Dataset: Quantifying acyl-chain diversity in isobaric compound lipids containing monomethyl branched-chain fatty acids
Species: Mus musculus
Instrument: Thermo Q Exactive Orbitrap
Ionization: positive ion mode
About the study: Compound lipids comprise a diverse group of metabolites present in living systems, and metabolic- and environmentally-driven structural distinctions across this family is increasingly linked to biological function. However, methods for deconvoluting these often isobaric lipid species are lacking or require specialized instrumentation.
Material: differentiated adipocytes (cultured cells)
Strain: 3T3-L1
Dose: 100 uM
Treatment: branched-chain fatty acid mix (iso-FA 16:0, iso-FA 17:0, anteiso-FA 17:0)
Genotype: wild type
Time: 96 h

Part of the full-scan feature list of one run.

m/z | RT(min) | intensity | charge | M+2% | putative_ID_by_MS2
812.654 | 23.44 | 1.7e7 | 1 | 16 |
790.691 | 23.50 | 4.0e8 | 1 | 17 | TG 46:3, C49H88O6 [M+NH4]+
764.676 | 23.50 | 2.1e8 | 1 | 16 |
860.769 | 23.50 | 1.3e7 | 1 | 20 |
519.440 | 23.50 | 8.1e6 | 1 | - | C33H59O4+
547.471 | 23.50 | 5.0e6 | 1 | - | C35H63O4+
795.646 | 23.51 | 2.6e7 | 1 | 15 |
818.719 | 23.51 | 1.5e7 | 1 | - |
769.631 | 23.51 | 1.2e7 | 1 | 13 |
846.753 | 23.51 | 9.6e6 | 1 | - |
874.785 | 23.51 | 7.8e6 | 1 | 17 | C55H104NO6+
832.738 | 23.51 | 6.8e6 | 1 | - |
808.737 | 23.51 | 4.6e6 | 1 | - |
738.660 | 23.53 | 9.7e7 | 1 | 14 |
866.722 | 23.54 | 9.3e6 | 1 | 71 | TG 52:7, C55H92O6 [M+NH4]+
478.389 | 23.56 | 8.1e6 | - | - |
743.615 | 23.56 | 4.4e6 | 1 | 15 |
712.644 | 23.63 | 1.8e7 | 1 | 11 | TG 40:0, C43H82O6 [M+NH4]+
816.707 | 23.66 | 5.0e7 | 1 | - |
821.662 | 23.66 | 6.6e6 | 1 | 16 |
757.631 | 23.70 | 4.8e6 | 1 | 16 |
892.738 | 23.74 | 1.8e7 | 1 | 20 | TG 54:8, C57H94O6 [M+NH4]+
866.722 | 23.76 | 6.6e6 | 1 | - | TG 52:7, C55H92O6 [M+NH4]+
809.661 | 23.79 | 2.0e7 | 1 | 17 |
860.769 | 23.79 | 7.0e6 | 1 | - |
833.741 | 23.79 | 6.7e6 | - | - |
888.800 | 23.79 | 5.9e6 | 1 | 21 |
533.456 | 23.79 | 5.4e6 | 1 | - |
846.754 | 23.79 | 5.3e6 | 1 | - |
804.707 | 23.80 | 3.3e8 | 1 | 19 | TG 47:3, C50H90O6 [M+NH4]+
874.785 | 23.80 | 1.0e7 | 1 | - |
507.440 | 23.81 | 3.9e6 | 1 | - | C32H59O4+
778.691 | 23.83 | 3.1e8 | 1 | 16 | TG 45:2, C48H88O6 [M+NH4]+
752.675 | 23.83 | 1.1e8 | 1 | 15 | TG 43:1, C46H86O6 [M+NH4]+
783.646 | 23.83 | 1.5e7 | 1 | 15 | C48H88O6 [M+Na]+
849.772 | 23.83 | 6.5e6 | - | - |
822.752 | 23.83 | 4.9e6 | 1 | 18 |
842.722 | 23.84 | 1.9e7 | 1 | - | C53H96NO6+
726.660 | 23.84 | 1.7e7 | 1 | 13 | TG 41:0, C44H84O6 [M+NH4]+
854.722 | 23.86 | 5.5e6 | 1 | - | C54H96NO6+
830.722 | 23.96 | 3.6e7 | 1 | - | TG 49:4, C52H92O6 [M+NH4]+
868.738 | 23.97 | 3.7e7 | 1 | 32 |
894.753 | 23.97 | 1.0e7 | 1 | - |
873.693 | 23.97 | 4.1e6 | 1 | 44 |
771.646 | 24.00 | 4.7e6 | 1 | 12 |
906.754 | 24.04 | 5.1e6 | 1 | 25 | C58H100NO6+
823.677 | 24.06 | 4.9e7 | 1 | 17 |
846.749 | 24.06 | 2.9e7 | 1 | - |
874.785 | 24.06 | 2.3e7 | 1 | - |
902.816 | 24.06 | 2.0e7 | 1 | 21 | C57H108NO6+
880.738 | 24.06 | 1.1e7 | 1 | - |
839.650 | 24.06 | 4.8e6 | 1 | 26 |
888.800 | 24.07 | 4.0e7 | 1 | 20 |
860.769 | 24.07 | 1.2e7 | 1 | - |
1624.368 | 24.07 | 3.9e6 | 1 | 74 |
818.723 | 24.10 | 1.8e9 | 1 | 18 |
547.471 | 24.10 | 5.1e7 | 1 | - | C35H63O4+
792.707 | 24.13 | 9.4e8 | 1 | 17 | TG 46:2, C49H90O6 [M+NH4]+
521.456 | 24.13 | 2.2e7 | 1 | 6 | C33H61O4+
798.665 | 24.13 | 1.3e7 | - | - |
766.691 | 24.14 | 2.5e8 | 1 | 14 | TG 44:1, C47H88O6 [M+NH4]+
862.784 | 24.14 | 2.5e7 | 1 | - |
848.767 | 24.14 | 1.7e7 | - | - |
549.488 | 24.16 | 7.0e6 | - | - |
837.772 | 24.16 | 5.8e6 | 1 | - |
797.662 | 24.17 | 2.4e7 | - | - | C49H90O6 [M+Na]+
519.440 | 24.17 | 5.7e6 | 1 | - |
844.738 | 24.21 | 1.2e8 | 1 | - | TG 50:4, C53H94O6 [M+NH4]+
740.675 | 24.21 | 3.0e7 | 1 | 16 |
868.738 | 24.21 | 1.5e7 | 1 | - |
771.646 | 24.21 | 4.7e6 | 1 | 18 | C47H88NaO6+
849.693 | 24.23 | 9.0e6 | 1 | 20 |
464.373 | 24.27 | 3.8e6 | - | - |
856.738 | 24.31 | 1.8e7 | 1 | - | C54H98NO6+
882.753 | 24.31 | 1.7e7 | 1 | - | TG 53:6, C56H96O6 [M+NH4]+
920.769 | 24.36 | 9.6e6 | 1 | 25 |
837.692 | 24.38 | 3.0e7 | 1 | 16 |
832.738 | 24.40 | 8.4e8 | 1 | 20 |
894.754 | 24.40 | 2.9e7 | 1 | - |
902.816 | 24.40 | 2.3e7 | 1 | 21 | C57H108NO6+
860.766 | 24.40 | 1.6e7 | 1 | - |
888.799 | 24.40 | 1.3e7 | 1 | - |
916.832 | 24.40 | 1.2e7 | 1 | 23 | C58H110NO6+
875.790 | 24.40 | 4.8e6 | - | - |
561.487 | 24.41 | 1.5e7 | 1 | - |
868.737 | 24.41 | 7.1e6 | 1 | - | C55H94O6 [M+NH4]+
806.785 | 24.43 | 6.3e6 | 1 | - |
811.677 | 24.44 | 3.6e7 | 1 | 18 | C50H92NaO6+
547.471 | 24.44 | 1.8e7 | 1 | - | C35H63O4+
806.723 | 24.45 | 1.5e9 | 1 | 17 | TG 47:2, C50H92O6 [M+NH4]+
876.800 | 24.45 | 4.2e7 | 1 | - |
535.471 | 24.45 | 3.6e7 | 1 | 9 | C34H63O4+
807.662 | 24.45 | 3.8e6 | - | - |
780.707 | 24.47 | 4.4e8 | 1 | 15 | TG 45:1, C48H90O6 [M+NH4]+
836.765 | 24.47 | 9.8e6 | - | - |
509.456 | 24.47 | 5.6e6 | 1 | - | C32H61O4+
533.456 | 24.47 | 4.0e6 | 1 | - |
850.783 | 24.48 | 1.6e7 | - | - |
786.665 | 24.48 | 4.7e6 | - | - |
806.660 | 24.48 | 4.6e6 | - | - |
827.654 | 24.51 | 3.7e6 | - | - |
754.691 | 24.52 | 4.7e7 | 1 | 14 | TG 43:0, C46H88O6 [M+NH4]+
792.707 | 24.52 | 1.8e7 | - | - |
851.789 | 24.52 | 8.9e6 | 1 | - |
766.690 | 24.52 | 4.2e6 | 1 | - |
785.662 | 24.54 | 9.6e6 | - | - | C48H90O6 [M+Na]+
858.753 | 24.55 | 4.9e7 | 1 | - | TG 51:4, C54H96O6 [M+NH4]+
908.769 | 24.58 | 1.3e7 | 1 | - | C58H102NO6+
922.784 | 24.61 | 6.1e6 | 1 | 35 | C59H104NO6+
841.667 | 24.61 | 4.2e6 | 1 | 18 |
870.753 | 24.65 | 5.0e7 | 1 | - |
896.769 | 24.65 | 3.3e7 | 1 | 26 |
864.800 | 24.65 | 1.4e7 | 1 | 20 |
799.678 | 24.65 | 8.5e6 | 1 | 16 |
768.707 | 24.69 | 3.7e7 | 1 | 14 |
916.831 | 24.71 | 2.8e7 | 1 | 23 |
874.784 | 24.71 | 2.0e7 | 1 | - |
930.847 | 24.71 | 1.5e7 | 1 | 24 |
902.816 | 24.71 | 1.4e7 | 1 | - |
888.801 | 24.71 | 8.1e6 | 1 | - |
851.708 | 24.72 | 3.1e7 | 1 | 18 |
846.753 | 24.74 | 1.2e9 | 1 | 20 | TG 50:3, C53H96O6 [M+NH4]+
575.503 | 24.74 | 2.1e7 | 1 | 11 |
1628.396 | 24.76 | 3.7e6 | 1 | - |
890.816 | 24.78 | 4.3e7 | 1 | - |
820.803 | 24.78 | 1.1e7 | 1 | - |
820.842 | 24.78 | 5.9e6 | 1 | - |
820.738 | 24.81 | 2.7e9 | 1 | 17 | TG 48:2, C51H94O6 [M+NH4]+
549.487 | 24.81 | 6.6e7 | 1 | 8 | C35H65O4+
825.692 | 24.81 | 3.7e7 | 1 | 17 | C51H94O6 [M+Na]+
547.471 | 24.81 | 3.3e7 | 1 | - | C35H63O4+
794.723 | 24.85 | 9.6e8 | 1 | 16 |
884.769 | 24.85 | 1.8e7 | - | - | TG 53:5, C56H98O6 [M+NH4]+
523.472 | 24.85 | 1.3e7 | 1 | 10 |
768.707 | 24.86 | 1.3e8 | 1 | 15 |
872.769 | 24.86 | 6.8e7 | 1 | - |
864.800 | 24.86 | 2.3e7 | 1 | 22 |
858.753 | 24.86 | 2.2e7 | 1 | - | TG 51:4, C54H96O6 [M+NH4]+
521.456 | 24.86 | 1.6e7 | 1 | - | C33H61O4+
850.778 | 24.86 | 1.4e7 | 1 | - |
799.677 | 24.86 | 1.1e7 | 1 | 16 |
838.781 | 24.86 | 4.4e6 | 1 | 20 |
495.440 | 24.86 | 3.9e6 | 1 | - |
839.708 | 24.95 | 3.6e7 | 1 | 18 |
834.819 | 24.96 | 6.2e6 | - | - |
563.503 | 24.99 | 2.6e7 | 1 | 8 | C36H67O4+
910.784 | 25.00 | 7.5e6 | 1 | - | TG 55:6, C58H100O6 [M+NH4]+
792.707 | 25.00 | 5.2e6 | 1 | - |
819.728 | 25.00 | 4.0e6 | - | - |
885.773 | 25.02 | 1.3e7 | - | - |
814.697 | 25.02 | 8.1e6 | - | - |
782.723 | 25.04 | 8.1e7 | 1 | 16 | TG 45:0, C48H92O6 [M+NH4]+
930.848 | 25.06 | 1.2e7 | 1 | 25 |
922.785 | 25.06 | 9.7e6 | 1 | - |
888.800 | 25.06 | 8.3e6 | 1 | - |
818.725 | 25.06 | 8.2e6 | - | - |
944.862 | 25.06 | 5.7e6 | 1 | 31 |
807.727 | 25.06 | 5.6e6 | - | - |
860.769 | 25.07 | 4.8e8 | 1 | 23 | TG 51:3, C54H98O6 [M+NH4]+
865.724 | 25.07 | 1.6e7 | 1 | 21 |
589.518 | 25.07 | 4.7e6 | 1 | - | C38H69O4+
575.503 | 25.10 | 8.1e6 | 1 | - |
1657.433 | 25.10 | 4.3e6 | 1 | 21 |
834.754 | 25.11 | 1.6e9 | 1 | 18 | TG 49:2, C52H96O6 [M+NH4]+
904.831 | 25.11 | 3.7e7 | 1 | - |
896.770 | 25.11 | 1.1e7 | 1 | - | TG 54:6, C57H98O6 [M+NH4]+
561.487 | 25.11 | 1.1e7 | 1 | - | C36H65O4+
920.855 | 25.11 | 4.1e6 | - | - |
808.739 | 25.17 | 1.5e9 | 1 | 17 |
537.488 | 25.17 | 1.7e7 | 1 | - |
865.803 | 25.17 | 1.2e7 | - | - |
878.816 | 25.18 | 3.8e7 | 1 | 20 |
535.472 | 25.18 | 2.7e7 | 1 | - | C34H63O4+
813.693 | 25.18 | 2.2e7 | 1 | 21 |
872.769 | 25.20 | 3.8e7 | - | - |
808.802 | 25.20 | 4.8e6 | - | - |
782.723 | 25.21 | 2.0e8 | 1 | 16 | TG 45:0, C48H92O6 [M+NH4]+
886.784 | 25.21 | 1.7e7 | 1 | - | TG 53:4, C56H100O6 [M+NH4]+
866.810 | 25.21 | 5.9e6 | 1 | 18 |
852.798 | 25.23 | 8.3e6 | 1 | 20 |
523.472 | 25.23 | 6.5e6 | - | - | C33H64O5 [M+H-H2O]+
509.456 | 25.23 | 5.2e6 | 1 | - | C32H61O4+
478.388 | 25.27 | 4.8e6 | - | - |
820.739 | 25.31 | 1.6e8 | 1 | - |
846.754 | 25.31 | 5.9e7 | 1 | - | TG 50:3, C53H96O6 [M+NH4]+
794.722 | 25.31 | 5.8e7 | 1 | - |
806.723 | 25.31 | 3.5e7 | 1 | - |
818.723 | 25.31 | 3.1e7 | 1 | - |
792.707 | 25.31 | 1.9e7 | 1 | - |
832.739 | 25.31 | 1.6e7 | 1 | - |
780.707 | 25.31 | 9.6e6 | - | - |
910.785 | 25.31 | 7.2e6 | 1 | - | C58H104NO6+
547.472 | 25.31 | 4.8e6 | - | - |
663.453 | 25.31 | 4.3e6 | - | - |
924.800 | 25.33 | 9.0e6 | 1 | 26 | C59H106NO6+
822.689 | 25.34 | 4.0e6 | 1 | 39 |
827.709 | 25.35 | 2.0e7 | 1 | - |
825.763 | 25.37 | 4.5e7 | - | - |
898.785 | 25.37 | 2.2e7 | 1 | - |
893.835 | 25.37 | 2.2e7 | 1 | - |
822.673 | 25.37 | 8.6e6 | - | - |
823.822 | 25.37 | 4.1e6 | - | - |
796.738 | 25.40 | 1.6e8 | 1 | 15 | TG 46:0, C49H94O6 [M+NH4]+
958.878 | 25.40 | 6.0e6 | 1 | 23 |
916.832 | 25.40 | 4.3e6 | 1 | - |
867.819 | 25.40 | 3.8e6 | - | - |
874.785 | 25.41 | 5.7e8 | 1 | 21 |
879.740 | 25.41 | 2.1e7 | 1 | 16 |
944.863 | 25.41 | 1.2e7 | 1 | 23 |
902.815 | 25.41 | 7.7e6 | 1 | - | C57H108NO6+
930.848 | 25.41 | 5.9e6 | 1 | - | C59H112NO6+
603.534 | 25.41 | 5.2e6 | 1 | - | C39H71O4+
918.847 | 25.45 | 3.5e7 | 1 | - |
853.724 | 25.45 | 3.4e7 | 1 | 17 |
932.863 | 25.45 | 1.8e7 | 1 | 24 |
848.770 | 25.47 | 1.9e9 | 1 | 19 | TG 50:2, C53H98O6 [M+NH4]+
575.503 | 25.47 | 2.2e7 | 1 | - |
577.519 | 25.47 | 2.0e7 | 1 | 10 | C37H69O4+
820.739 | 25.48 | 1.5e7 | 1 | - | TG 48:2, C51H94O6 [M+NH4]+
794.722 | 25.48 | 5.4e6 | 1 | - |
846.754 | 25.48 | 4.4e6 | - | - |
1659.449 | 25.48 | 3.8e6 | 1 | - |
806.725 | 25.50 | 4.2e6 | 1 | - |
822.754 | 25.52 | 2.5e9 | 1 | 17 | TG 48:1, C51H96O6 [M+NH4]+
549.487 | 25.52 | 8.6e7 | 1 | - | C35H65O4+
892.831 | 25.52 | 3.7e7 | 1 | - |
879.819 | 25.52 | 1.3e7 | - | - |
1632.428 | 25.52 | 4.5e6 | 1 | 55 |
1627.475 | 25.54 | 5.5e6 | 1 | 67 |
822.835 | 25.55 | 1.4e7 | 1 | 19 |
822.819 | 25.55 | 8.9e6 | 1 | - |
551.503 | 25.57 | 3.5e7 | 1 | 8 |
827.709 | 25.57 | 2.5e7 | 1 | 15 | C51H96O6 [M+Na]+
886.785 | 25.57 | 1.5e7 | 1 | - | C56H104NO6+
912.800 | 25.57 | 7.7e6 | 1 | - | C58H102O6 [M+NH4]+
796.738 | 25.58 | 4.4e8 | 1 | 16 | TG 46:0, C49H94O6 [M+NH4]+
523.471 | 25.58 | 1.9e7 | 1 | 7 | C33H63O4+
866.816 | 25.60 | 1.3e7 | 1 | 22 |
881.834 | 25.60 | 4.7e6 | - | - |
852.799 | 25.61 | 8.0e6 | 1 | 13 |
801.694 | 25.61 | 4.4e6 | 1 | - | C49H94NaO6+
862.785 | 25.66 | 7.4e8 | 1 | 21 | TG 51:2, C54H100O6 [M+NH4]+
820.739 | 25.66 | 2.3e7 | 1 | - |
932.863 | 25.66 | 1.9e7 | 1 | - |
834.754 | 25.66 | 1.9e7 | 1 | - |
808.738 | 25.66 | 1.4e7 | 1 | - |
846.754 | 25.66 | 8.3e6 | 1 | - |
794.722 | 25.66 | 7.9e6 | 1 | - |
806.722 | 25.66 | 5.2e6 | 1 | - |
818.723 | 25.66 | 5.2e6 | - | - |
591.534 | 25.68 | 7.4e6 | 1 | 8 | C38H71O4+
836.770 | 25.74 | 1.3e9 | 1 | 18 | TG 49:1, C52H98O6 [M+NH4]+
842.727 | 25.74 | 1.5e7 | - | - |
565.519 | 25.75 | 1.4e7 | 1 | 10 |
815.709 | 25.75 | 4.6e6 | - | - |
810.754 | 25.76 | 3.3e8 | 1 | 16 |
888.800 | 25.76 | 1.4e8 | 1 | 23 | TG 53:3, C56H102O6 [M+NH4]+
820.739 | 25.76 | 1.8e7 | 1 | - |
834.754 | 25.76 | 1.3e7 | 1 | - |
808.738 | 25.76 | 1.1e7 | 1 | - |
794.723 | 25.76 | 6.1e6 | - | - |
846.753 | 25.76 | 6.0e6 | 1 | - |
806.723 | 25.76 | 5.6e6 | 1 | - |
818.723 | 25.76 | 5.0e6 | - | - |
867.816 | 25.76 | 4.6e6 | - | - |
893.758 | 25.76 | 4.1e6 | 1 | 20 |
946.879 | 25.81 | 9.4e6 | 1 | 25 |
867.740 | 25.82 | 2.2e7 | 1 | 18 |
589.518 | 25.82 | 4.8e6 | 1 | - | C38H69O4+
862.697 | 25.82 | 4.2e6 | 1 | - |
926.816 | 25.83 | 5.8e6 | 1 | 32 | TG 56:5, C59H104O6 [M+NH4]+
841.724 | 25.88 | 2.7e7 | - | - | C52H98O6 [M+Na]+
843.730 | 25.88 | 4.4e6 | - | - |
1660.461 | 25.88 | 4.2e6 | 1 | - |
906.847 | 25.89 | 3.7e7 | 1 | - | C57H112NO6+
563.503 | 25.89 | 3.0e7 | 1 | - | C36H67O4+
900.800 | 25.91 | 1.4e7 | 1 | - |
806.760 | 25.93 | 7.8e6 | 1 | 18 | C51H96O5 [M+NH4]+
815.709 | 25.95 | 1.2e7 | 1 | 15 |
810.754 | 25.96 | 5.7e8 | 1 | 16 |
537.487 | 25.96 | 2.4e7 | 1 | 7 | C34H65O4+
866.814 | 25.96 | 1.3e7 | 1 | 19 |
880.831 | 25.98 | 2.1e7 | 1 | 21 |
895.850 | 25.98 | 8.2e6 | 1 | 10 |
535.508 | 25.98 | 6.9e6 | 1 | - |
822.754 | 25.99 | 4.2e7 | 1 | - |
848.769 | 25.99 | 3.1e7 | 1 | - |
820.738 | 25.99 | 2.2e7 | 1 | - |
834.754 | 25.99 | 1.6e7 | 1 | - |
808.738 | 25.99 | 1.3e7 | 1 | - |
875.788 | 25.99 | 1.1e7 | - | - |
846.754 | 25.99 | 7.6e6 | 1 | - |
794.723 | 25.99 | 7.0e6 | 1 | - |
818.722 | 25.99 | 6.1e6 | - | - |
796.738 | 25.99 | 6.0e6 | 1 | - |
806.723 | 25.99 | 5.8e6 | 1 | - |
780.743 | 25.99 | 5.0e6 | 1 | 15 | C49H94O5 [M+NH4]+
855.740 | 26.08 | 2.2e7 | 1 | 19 |
914.816 | 26.08 | 6.8e6 | 1 | - |
936.886 | 26.08 | 4.0e6 | - | - |
907.773 | 26.09 | 5.8e6 | 1 | 18 |
902.816 | 26.10 | 1.4e8 | 1 | 22 | TG 54:3, C57H104O6 [M+NH4]+
972.894 | 26.10 | 3.8e6 | 1 | 28 |
824.770 | 26.15 | 4.7e8 | 1 | 17 |
894.847 | 26.15 | 1.8e7 | 1 | 22 |
829.725 | 26.15 | 6.7e6 | 1 | 21 |
905.831 | 26.16 | 9.4e6 | - | - |
603.534 | 26.16 | 6.6e6 | 1 | - | C39H71O4+
876.801 | 26.17 | 6.6e8 | 1 | 22 | TG 52:2, C55H102O6 [M+NH4]+
946.879 | 26.17 | 1.9e7 | 1 | 23 |
932.863 | 26.17 | 1.2e7 | 1 | - | C59H114NO6+
960.894 | 26.17 | 9.9e6 | 1 | 24 |
918.847 | 26.17 | 6.4e6 | - | - |
881.755 | 26.19 | 2.4e7 | 1 | 20 |
850.853 | 26.22 | 5.3e6 | 1 | - |
577.518 | 26.23 | 4.3e7 | 1 | 9 | C37H69O4+
920.863 | 26.23 | 3.8e7 | 1 | - |
850.786 | 26.25 | 1.3e9 | 1 | 19 |
855.740 | 26.25 | 3.0e7 | 1 | 16 |
906.847 | 26.25 | 2.1e7 | 1 | - |
1688.493 | 26.25 | 4.5e6 | 1 | 76 |
871.715 | 26.25 | 3.7e6 | 1 | 30 |
934.878 | 26.26 | 2.3e7 | 1 | 21 |
820.776 | 26.27 | 4.1e6 | 1 | - |
822.754 | 26.32 | 9.8e6 | - | - |
820.739 | 26.32 | 7.5e6 | 1 | - |
848.769 | 26.32 | 7.4e6 | - | - | TG 50:2, C53H98O6 [M+NH4]+
834.752 | 26.32 | 4.3e6 | 1 | - |
808.738 | 26.32 | 3.9e6 | 1 | - |
824.770 | 26.33 | 1.2e9 | 1 | 17 |
551.503 | 26.33 | 6.9e7 | 1 | 9 | C35H67O4+
894.847 | 26.33 | 3.5e7 | 1 | 21 |
829.725 | 26.33 | 1.6e7 | 1 | 16 |
880.832 | 26.34 | 2.1e7 | 1 | 18 |
890.816 | 26.37 | 1.8e8 | 1 | 23 | TG 53:2, C56H104O6 [M+NH4]+
895.773 | 26.37 | 7.5e6 | 1 | 26 |
794.759 | 26.37 | 6.8e6 | 1 | 14 | C50H96O5 [M+NH4]+
806.759 | 26.42 | 4.8e6 | 1 | - | C51H100NO5+
549.487 | 26.42 | 4.3e6 | 1 | - | C35H65O4+
918.844 | 26.42 | 3.9e6 | - | - |
864.801 | 26.43 | 7.0e8 | 1 | 20 | TG 51:1, C54H102O6 [M+NH4]+
948.894 | 26.43 | 1.2e7 | 1 | 22 |
591.534 | 26.43 | 1.1e7 | 1 | 9 | C38H71O4+
869.755 | 26.44 | 2.3e7 | 1 | 18 | C54H102O6 [M+Na]+
934.879 | 26.44 | 2.3e7 | 1 | 26 |
916.832 | 26.49 | 1.1e7 | 1 | - | C58H110NO6+
908.863 | 26.50 | 2.3e7 | 1 | 20 | C57H114NO6+
565.518 | 26.50 | 2.1e7 | 1 | 8 | C36H69O4+
838.786 | 26.52 | 5.4e8 | 1 | 17 | TG 49:0, C52H100O6 [M+NH4]+
922.878 | 26.52 | 1.3e7 | 1 | 21 |
843.740 | 26.52 | 1.3e7 | 1 | 17 |
884.808 | 26.56 | 5.1e6 | 1 | 20 |
896.771 | 26.56 | 4.0e6 | - | - |
878.816 | 26.62 | 1.7e8 | 1 | - | TG 52:1, C55H104O6 [M+NH4]+
883.771 | 26.62 | 6.2e6 | 1 | 17 |
822.753 | 26.66 | 1.1e7 | 1 | - |
848.769 | 26.66 | 7.8e6 | - | - |
836.768 | 26.66 | 7.8e6 | 1 | - |
820.738 | 26.66 | 6.9e6 | 1 | - |
834.755 | 26.66 | 4.7e6 | 1 | - |
862.784 | 26.66 | 4.4e6 | - | - |
808.737 | 26.66 | 4.3e6 | - | - |
834.791 | 26.67 | 1.7e7 | 1 | 14 | C53H100O5 [M+NH4]+
563.539 | 26.67 | 5.9e6 | 1 | 6 |
852.801 | 26.70 | 1.9e8 | 1 | 18 |
923.882 | 26.70 | 6.8e6 | 1 | - |
838.785 | 26.72 | 2.5e8 | 1 | 18 | TG 49:0, C52H100O6 [M+NH4]+
909.866 | 26.72 | 7.6e6 | 1 | - |
843.740 | 26.72 | 7.3e6 | 1 | - |
902.816 | 26.72 | 3.7e6 | 1 | - |
808.774 | 26.76 | 2.6e7 | 1 | 18 | C51H98O5 [M+NH4]+
535.508 | 26.76 | 1.6e7 | 1 | - |
537.524 | 26.79 | 1.4e7 | 1 | 8 |
850.784 | 26.80 | 9.3e6 | - | - |
848.769 | 26.80 | 6.7e6 | 1 | - |
820.738 | 26.80 | 6.3e6 | 1 | - |
834.754 | 26.80 | 3.8e6 | - | - |
782.759 | 26.83 | 7.6e6 | 1 | 16 | C49H96O5 [M+NH4]+
509.492 | 26.83 | 7.2e6 | 1 | 8 | C33H65O3+
930.848 | 26.85 | 1.3e7 | 1 | - |
852.801 | 26.90 | 1.5e8 | 1 | 18 |
866.816 | 26.90 | 4.3e7 | 1 | 19 |
822.753 | 26.90 | 1.3e7 | 1 | - |
836.769 | 26.90 | 1.0e7 | 1 | - | TG 49:1, C52H98O6 [M+NH4]+
848.769 | 26.90 | 9.1e6 | 1 | - |
820.738 | 26.90 | 8.8e6 | 1 | - | C51H94O6 [M+NH4]+
824.767 | 26.90 | 8.2e6 | 1 | - |
851.788 | 26.90 | 6.7e6 | - | - |
857.756 | 26.90 | 6.2e6 | 1 | 18 |
834.754 | 26.90 | 5.7e6 | 1 | - |
862.784 | 26.90 | 5.0e6 | 1 | - |
808.738 | 26.90 | 4.6e6 | 1 | - |
932.858 | 26.90 | 4.6e6 | 1 | - |
904.832 | 26.95 | 8.3e7 | 1 | 24 | TG 54:2, C57H106O6 [M+NH4]+
909.787 | 26.95 | 5.3e6 | 1 | 20 |
907.847 | 27.00 | 6.0e6 | - | - |
878.817 | 27.02 | 2.5e8 | 1 | 21 | TG 52:1, C55H104O6 [M+NH4]+
883.771 | 27.02 | 1.3e7 | 1 | 21 | C55H104O6 [M+Na]+
948.894 | 27.02 | 6.9e6 | 1 | - |
934.879 | 27.02 | 5.8e6 | 1 | - |
